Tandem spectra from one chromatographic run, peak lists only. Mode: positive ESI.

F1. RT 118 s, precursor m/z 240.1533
peak_mz,height
84.0457,0.12
86.0958,1.00
110.0702,0.41
116.0730,0.09
166.0621,0.35
183.1443,0.09
223.1528,0.09
229.1553,0.09
234.1195,0.06
235.1233,0.15

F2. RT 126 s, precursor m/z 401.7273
peak_mz,height
84.0796,0.51
129.1013,0.23
130.0488,0.14
136.0748,0.22
147.0759,0.31
227.1035,0.17
244.1293,1.00
245.1317,0.13
299.2086,0.25
396.2618,0.11

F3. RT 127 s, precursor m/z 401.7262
peak_mz,height
84.0793,0.46
129.1010,0.21
130.0486,0.14
136.0745,0.25
147.0753,0.34
227.1019,0.17
244.1284,1.00
245.1307,0.11
299.2065,0.24
396.2617,0.11

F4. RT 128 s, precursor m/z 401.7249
peak_mz,height
84.0793,0.44
129.1007,0.20
130.0482,0.13
136.0743,0.24
147.0747,0.31
227.1017,0.16
244.1278,1.00
245.1304,0.12
299.2068,0.24
396.2593,0.11

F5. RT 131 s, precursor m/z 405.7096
peak_mz,height
91.0526,0.12
119.0482,0.10
120.0790,0.07
129.1004,0.17
136.0741,1.00
137.0778,0.10
147.0425,0.10
147.0753,0.10
181.0959,0.10
244.1281,0.36

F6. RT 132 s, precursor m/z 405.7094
peak_mz,height
91.0527,0.10
119.0474,0.10
129.1005,0.11
136.0742,1.00
137.0772,0.11
147.0429,0.12
147.0746,0.10
181.0958,0.12
244.1280,0.42
391.1964,0.08

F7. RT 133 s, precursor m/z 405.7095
peak_mz,height
91.0527,0.08
129.1007,0.11
136.0742,1.00
137.0774,0.10
147.0426,0.11
147.0749,0.11
181.0964,0.12
244.1279,0.45
245.1308,0.07
391.1940,0.08

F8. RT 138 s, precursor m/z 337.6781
peak_mz,height
84.0429,0.10
130.0483,0.21
136.0748,0.14
143.1163,0.79
147.0752,0.23
171.1115,0.17
227.1019,0.14
233.1274,0.21
244.1281,1.00
261.1225,0.17

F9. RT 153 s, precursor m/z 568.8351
peak_mz,height
86.0944,0.06
129.1006,0.09
133.0589,0.04
198.1213,0.05
213.0851,0.09
226.1171,0.16
230.1122,1.00
231.1129,0.10
339.2019,0.07
468.2444,0.06

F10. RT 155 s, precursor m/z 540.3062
peak_mz,height
86.0946,0.27
141.1004,0.10
155.1163,0.15
183.1480,0.18
200.1381,0.67
211.1429,0.09
215.1377,1.00
216.1413,0.10
228.1329,0.17
308.1952,0.10

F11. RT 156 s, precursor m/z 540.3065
peak_mz,height
86.0949,0.27
155.1157,0.19
183.1112,0.11
183.1476,0.19
200.1376,0.70
211.1443,0.12
215.1377,1.00
216.1405,0.13
228.1322,0.19
417.7393,0.11

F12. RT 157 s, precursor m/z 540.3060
peak_mz,height
86.0949,0.26
141.1005,0.10
155.1160,0.14
183.1474,0.19
200.1377,0.62
211.1426,0.10
215.1376,1.00
216.1416,0.12
228.1339,0.17
417.7382,0.13

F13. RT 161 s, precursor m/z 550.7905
peak_mz,height
136.0738,0.30
155.0799,0.20
217.1324,0.16
230.1121,1.00
231.1152,0.10
235.1426,0.17
245.1269,0.10
263.1384,0.10
337.2217,0.13
365.2171,0.21

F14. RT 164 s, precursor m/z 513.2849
peak_mz,height
84.0426,0.07
120.0791,0.16
171.1479,0.29
199.1425,0.13
217.1318,0.15
227.1013,0.09
245.1122,1.00
246.1160,0.11
342.1801,0.12
455.2632,0.13

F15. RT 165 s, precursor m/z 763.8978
peak_mz,height
136.0739,0.13
147.0758,0.13
155.0803,0.16
183.1473,0.10
217.1318,0.14
229.1527,0.09
244.1280,1.00
245.1294,0.18
337.2210,0.12
656.3227,0.13

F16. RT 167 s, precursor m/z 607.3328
peak_mz,height
136.0740,0.21
155.0790,0.16
183.1480,0.11
185.1640,0.14
213.1584,0.15
217.1327,0.11
230.1120,1.00
231.1152,0.14
259.1541,0.11
365.2178,0.11

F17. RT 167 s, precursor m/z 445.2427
peak_mz,height
136.0741,1.00
155.0805,0.17
217.1330,0.22
229.1532,0.57
235.1432,0.55
245.1268,0.20
263.1387,0.19
286.1758,0.13
383.2282,0.49
399.2003,0.30

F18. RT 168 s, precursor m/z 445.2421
peak_mz,height
136.0737,1.00
155.0798,0.16
217.1325,0.25
229.1531,0.59
235.1427,0.56
245.1260,0.22
263.1368,0.14
286.1731,0.15
383.2276,0.56
399.2005,0.34

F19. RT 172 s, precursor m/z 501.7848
peak_mz,height
86.0948,0.42
120.0789,0.27
136.0742,0.68
155.0810,0.26
185.1622,0.42
213.1576,0.37
217.1332,0.30
229.1530,1.00
383.2270,0.57
399.2021,0.21

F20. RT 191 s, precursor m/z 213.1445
peak_mz,height
86.1005,0.13
99.0607,0.06
109.0669,0.05
109.0997,0.12
130.0651,0.05
141.0405,0.05
152.1481,0.06
194.0814,0.08
209.0605,0.06
213.1444,1.00

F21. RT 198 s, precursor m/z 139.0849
peak_mz,height
80.0476,0.14
108.0680,0.11
112.0285,0.12
114.0724,0.11
121.0743,0.25
139.0853,1.00

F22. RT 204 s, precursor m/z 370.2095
peak_mz,height
160.0492,0.12
178.0579,0.45
183.1468,0.15
188.0417,0.11
206.0537,0.42
229.1529,0.65
273.1327,1.00
274.1369,0.18
301.1298,0.62
302.1297,0.15

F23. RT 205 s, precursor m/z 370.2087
peak_mz,height
86.0940,0.12
160.0491,0.17
178.0597,0.59
183.1507,0.12
206.0560,0.48
229.1535,0.59
273.1328,1.00
274.1354,0.17
301.1275,0.62
302.1281,0.12

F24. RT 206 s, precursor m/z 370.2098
peak_mz,height
86.0941,0.25
160.0482,0.10
178.0609,0.39
206.0514,0.30
211.1424,0.12
229.1524,0.61
273.1318,1.00
274.1370,0.11
301.1271,0.76
302.1353,0.13

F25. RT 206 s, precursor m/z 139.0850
peak_mz,height
108.0671,0.08
109.0767,0.14
121.0738,0.13
139.0867,1.00

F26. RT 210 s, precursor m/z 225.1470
peak_mz,height
87.0649,0.12
125.0979,0.12
148.9741,0.12
164.1108,0.10
165.0918,0.14
181.0539,0.14
186.0496,0.15
196.1661,0.11
201.0953,0.13
225.1469,1.00

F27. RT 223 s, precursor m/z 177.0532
peak_mz,height
80.0475,0.07
120.0804,0.12
121.0237,0.26
126.0575,0.15
140.0335,0.14
149.0214,1.00
155.9735,0.09
159.1126,0.10
167.0231,0.09
170.9624,0.09

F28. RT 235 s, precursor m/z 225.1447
peak_mz,height
119.9507,0.29
121.0743,1.00
125.9654,0.29
142.0768,0.28
150.0224,0.38
159.0743,0.35
159.9725,0.36
182.0159,0.38
206.1140,0.28
209.0925,0.28

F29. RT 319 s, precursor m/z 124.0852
peak_mz,height
78.0344,0.08
79.0536,0.06
82.0642,0.06
84.9615,0.05
88.0190,0.05
99.9431,0.06
105.0677,0.06
106.0758,0.16
115.9648,0.06
124.0851,1.00

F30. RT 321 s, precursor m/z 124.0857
peak_mz,height
106.0710,0.29
124.0863,1.00

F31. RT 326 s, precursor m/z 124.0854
peak_mz,height
79.0440,0.09
95.0497,0.08
97.0269,0.07
106.0753,0.05
112.9541,0.07
122.0920,0.10
124.0847,1.00

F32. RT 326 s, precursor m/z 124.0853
peak_mz,height
79.0581,0.11
97.0294,0.12
101.9457,0.07
102.9513,0.11
105.0293,0.07
106.0656,0.17
124.0856,1.00

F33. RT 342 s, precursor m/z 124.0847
peak_mz,height
79.0535,0.09
84.9570,0.06
101.9468,0.05
105.0251,0.08
105.0667,0.06
106.0722,0.31
107.8769,0.04
108.0415,0.08
116.9622,0.07
124.0850,1.00

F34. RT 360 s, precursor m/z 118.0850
peak_mz,height
94.9422,0.24
118.0839,1.00

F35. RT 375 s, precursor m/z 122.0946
peak_mz,height
103.0515,0.09
105.0364,0.05
105.0692,1.00
106.0705,0.04
107.9603,0.03
108.9271,0.02
122.0950,0.12

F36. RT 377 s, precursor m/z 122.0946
peak_mz,height
79.0514,0.04
105.0676,1.00
122.0960,0.34

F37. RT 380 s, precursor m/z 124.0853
peak_mz,height
83.0579,0.06
84.9527,0.06
106.0458,0.09
106.0715,0.25
115.9635,0.11
116.9709,0.07
124.0850,1.00

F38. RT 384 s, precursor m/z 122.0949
peak_mz,height
88.9996,0.08
99.0020,0.03
103.0672,0.09
104.0473,0.05
105.0674,1.00
106.0727,0.05
122.0937,0.26

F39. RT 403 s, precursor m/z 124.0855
peak_mz,height
99.9461,0.07
104.0604,0.08
105.0737,0.07
106.0692,0.05
124.0851,1.00

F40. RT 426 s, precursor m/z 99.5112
peak_mz,height
76.9310,0.08
88.0040,0.14
93.9547,0.06
97.0088,1.00

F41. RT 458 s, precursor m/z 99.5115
peak_mz,height
76.9308,0.09
78.9971,0.12
97.0075,1.00
98.0074,0.16

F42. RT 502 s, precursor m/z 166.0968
peak_mz,height
83.0630,0.13
84.0414,0.06
120.0839,0.09
123.9533,0.05
124.0871,1.00
125.0899,0.10
166.0992,0.76

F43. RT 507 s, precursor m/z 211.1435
peak_mz,height
98.0572,0.19
139.1183,0.05
167.1535,0.09
168.0791,0.14
172.0876,0.05
183.1465,0.13
184.1524,0.10
193.0981,0.05
211.1462,1.00

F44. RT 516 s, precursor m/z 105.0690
peak_mz,height
103.0613,0.07
105.0674,1.00

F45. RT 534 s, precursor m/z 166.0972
peak_mz,height
84.0408,0.08
120.0800,0.09
122.0945,0.07
124.0832,1.00
125.0758,0.05
148.0844,0.08
166.0983,0.69

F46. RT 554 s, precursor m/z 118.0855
peak_mz,height
117.0160,0.05
118.0834,1.00

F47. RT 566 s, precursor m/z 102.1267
peak_mz,height
75.0968,0.07
102.1281,1.00

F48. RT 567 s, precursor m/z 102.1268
peak_mz,height
101.0678,0.31
102.1269,1.00
102.4651,0.05

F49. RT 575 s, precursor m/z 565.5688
peak_mz,height
190.9010,0.11
282.2801,0.85
283.2809,0.09
299.3078,0.71
300.3109,0.12
309.3243,0.08
310.3113,1.00
311.3159,0.24
327.3352,0.41
565.5728,0.66

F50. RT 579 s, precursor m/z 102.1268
peak_mz,height
101.0734,0.21
102.0738,0.05
102.1271,1.00

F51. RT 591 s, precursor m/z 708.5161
peak_mz,height
251.0474,0.12
327.0784,0.34
383.1425,0.21
439.2052,0.44
495.2675,0.68
496.2703,0.25
551.3298,0.15
607.3943,0.24
663.4584,1.00
664.4615,0.40

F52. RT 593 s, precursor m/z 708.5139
peak_mz,height
327.0796,0.18
383.1410,0.08
439.2053,0.18
495.2685,0.37
496.2704,0.12
607.3929,0.23
608.3980,0.08
663.4571,1.00
664.4609,0.38
665.4664,0.10

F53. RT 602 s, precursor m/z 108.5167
peak_mz,height
87.0031,1.00
88.0004,0.22
89.9350,0.10
93.9500,0.09
96.0090,0.59
97.0099,0.73
97.1009,0.13
98.0095,0.28
99.0172,0.13
106.0119,0.46

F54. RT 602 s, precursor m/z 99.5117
peak_mz,height
78.9970,0.12
87.0038,0.05
87.9771,0.02
88.0030,0.27
89.0035,0.04
96.0071,0.06
96.0828,0.03
97.0088,1.00
98.0069,0.20

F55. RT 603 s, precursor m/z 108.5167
peak_mz,height
79.0010,0.05
86.0057,0.05
87.0030,0.82
88.0037,0.08
96.0083,1.00
97.0079,0.30
98.0120,0.06
105.0120,0.06
106.0133,0.11
107.0158,0.05

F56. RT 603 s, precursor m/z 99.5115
peak_mz,height
79.0165,0.05
87.0033,0.15
87.9866,0.05
88.0037,0.38
89.0005,0.08
92.9463,0.03
93.0033,0.03
96.0081,0.18
97.0083,1.00
98.0067,0.08

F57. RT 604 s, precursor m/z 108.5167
peak_mz,height
77.0017,0.05
77.9957,0.07
86.0072,0.18
87.0031,1.00
95.0115,0.08
96.0085,0.95
97.0087,0.19
99.9484,0.07
105.0151,0.11
106.0118,0.05

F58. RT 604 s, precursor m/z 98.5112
peak_mz,height
74.9999,0.03
77.9992,0.10
85.9986,0.03
87.0040,1.00
87.0521,0.03
88.0033,0.04
91.0299,0.03
95.0106,0.05
96.0082,0.86
97.0072,0.21

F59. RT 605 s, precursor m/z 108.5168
peak_mz,height
77.0010,0.03
86.0057,0.21
87.0032,0.84
87.0270,0.03
88.0042,0.04
95.0103,0.07
96.0082,1.00
97.0078,0.04
100.9413,0.03
105.0135,0.05

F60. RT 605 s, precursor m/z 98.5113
peak_mz,height
77.9981,0.14
79.0012,0.02
86.0068,0.10
87.0038,0.93
88.0020,0.05
90.0204,0.02
95.0069,0.05
96.0084,1.00
96.0782,0.02
97.0088,0.16

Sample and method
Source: Enterococcus faecium
Acquired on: maXis 4G
Study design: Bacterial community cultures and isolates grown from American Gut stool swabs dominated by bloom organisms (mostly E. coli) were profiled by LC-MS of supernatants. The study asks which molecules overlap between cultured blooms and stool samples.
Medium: tryptic soy broth
Material: culture supernatant
Extract: solid-phase extraction, methanol eluate
Title: AMG Bloom Attack
